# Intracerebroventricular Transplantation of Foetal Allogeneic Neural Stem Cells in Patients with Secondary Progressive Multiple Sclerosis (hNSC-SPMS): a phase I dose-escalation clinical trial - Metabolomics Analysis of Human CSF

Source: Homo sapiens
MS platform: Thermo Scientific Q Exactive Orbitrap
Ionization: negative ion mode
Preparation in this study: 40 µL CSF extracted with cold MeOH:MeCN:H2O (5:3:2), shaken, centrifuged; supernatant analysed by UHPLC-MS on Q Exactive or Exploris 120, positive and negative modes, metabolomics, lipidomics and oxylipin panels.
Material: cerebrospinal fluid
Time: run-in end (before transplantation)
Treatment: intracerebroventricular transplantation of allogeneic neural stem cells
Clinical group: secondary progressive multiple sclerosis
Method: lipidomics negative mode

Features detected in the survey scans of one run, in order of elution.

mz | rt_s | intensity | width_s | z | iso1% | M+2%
194.129 | 67 | 1.3e4 | 25 | - | - | -
145.097 | 67 | 9.2e3 | 6 | - | - | -
320.198 | 67 | 1.4e4 | 4 | - | - | -
208.950 | 67 | 1.3e4 | 13 | - | - | -
146.081 | 67 | 1.2e4 | 3 | - | - | -
133.076 | 67 | 1.2e4 | 32 | - | - | -
162.019 | 67 | 1.1e4 | 3 | - | - | -
141.054 | 67 | 9.7e3 | 5 | - | - | -
163.087 | 68 | 8.4e4 | 110 | - | - | -
242.038 | 68 | 4.4e4 | 7 | - | - | -
260.141 | 68 | 3.2e4 | 60 | - | - | -
300.026 | 68 | 2.9e4 | 10 | - | - | -
218.999 | 68 | 2.7e4 | 3 | - | - | -
224.672 | 68 | 2.7e4 | 3 | - | - | -
194.905 | 68 | 2.6e4 | 41 | - | - | -
275.114 | 68 | 2.6e4 | 29 | - | - | -
231.134 | 68 | 2.6e4 | 28 | - | - | -
253.156 | 68 | 2.5e4 | 48 | - | - | -
744.140 | 68 | 2.4e4 | 26 | - | - | -
308.162 | 68 | 2.1e4 | 44 | - | - | -
145.076 | 68 | 1.8e4 | 15 | - | - | -
242.140 | 68 | 1.7e4 | 4 | - | - | -
168.085 | 68 | 1.5e4 | 6 | - | - | -
151.069 | 68 | 1.2e4 | 8 | - | - | -
238.672 | 68 | 8.4e4 | 3 | - | - | -
205.098 | 68 | 3.6e4 | 51 | - | - | -
201.904 | 68 | 1.9e4 | 5 | - | - | -
202.903 | 68 | 1.6e4 | 48 | - | - | -
179.118 | 68 | 1.6e4 | 56 | - | - | -
189.006 | 68 | 1.6e4 | 6 | - | - | -
360.017 | 68 | 1.5e4 | 25 | - | - | -
174.954 | 68 | 1.0e4 | 5 | - | - | -
176.082 | 68 | 6.5e4 | 40 | - | - | -
280.167 | 68 | 2.5e4 | 2 | - | - | -
134.060 | 68 | 1.3e4 | 14 | - | - | -
257.151 | 69 | 2.3e4 | 26 | - | - | -
268.167 | 69 | 2.0e4 | 13 | - | - | -
216.123 | 69 | 2.0e4 | 19 | - | - | -
249.124 | 69 | 1.5e4 | 9 | - | - | -
169.086 | 69 | 1.4e4 | 2 | - | - | -
